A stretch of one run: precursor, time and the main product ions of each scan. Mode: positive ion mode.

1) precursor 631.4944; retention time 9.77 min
149.093: 6 / 233.170: 6 / 255.226: 6 / 319.186: 16
347.215: 25 / 362.869: 7 / 377.250: 6 / 493.807: 5
521.763: 6 / 595.623: 5 / 628.500: 12 / 629.475: 35
629.522: 11 / 631.496: 100

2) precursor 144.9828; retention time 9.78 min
103.957: 22 / 121.964: 100 / 123.962: 5 / 131.966: 6
144.980: 64

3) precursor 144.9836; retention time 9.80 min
103.956: 6 / 121.966: 97 / 123.964: 4 / 131.960: 6
144.981: 100

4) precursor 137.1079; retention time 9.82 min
119.061: 38 / 125.142: 8 / 137.110: 100

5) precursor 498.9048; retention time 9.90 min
158.972: 25 / 226.952: 100 / 294.941: 69 / 304.853: 16
314.859: 19 / 322.874: 30 / 338.861: 21 / 363.927: 15
368.879: 23 / 418.803: 15 / 429.041: 24 / 432.960: 20
434.254: 17 / 458.940: 13

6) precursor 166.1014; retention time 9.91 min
124.084: 31 / 148.088: 25 / 166.098: 100

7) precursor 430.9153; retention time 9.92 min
158.960: 22 / 226.950: 100 / 228.907: 5 / 228.982: 5
294.954: 20 / 300.892: 14 / 308.188: 12 / 316.852: 11
362.936: 8 / 368.847: 10 / 368.881: 10 / 414.869: 9
429.247: 11 / 429.327: 8

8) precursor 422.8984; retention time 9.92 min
220.931: 17 / 222.906: 89 / 226.946: 21 / 227.950: 18
240.918: 100 / 280.913: 18 / 297.821: 16 / 308.907: 85
309.907: 24 / 312.873: 22 / 360.841: 24 / 376.899: 37
376.919: 30 / 378.896: 27

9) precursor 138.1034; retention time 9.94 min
110.069: 11 / 138.102: 100

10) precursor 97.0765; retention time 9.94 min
97.077: 100

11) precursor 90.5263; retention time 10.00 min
79.016: 15 / 88.024: 100 / 88.525: 13

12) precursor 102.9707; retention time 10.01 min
79.018: 15 / 81.014: 3 / 84.960: 100 / 88.024: 25
88.056: 4 / 91.028: 5 / 97.029: 21 / 102.971: 30

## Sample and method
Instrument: maXis
Run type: blank
Method: C18 reverse phase, ESI positive, maXis
Data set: Shiseido skin samples
Accession: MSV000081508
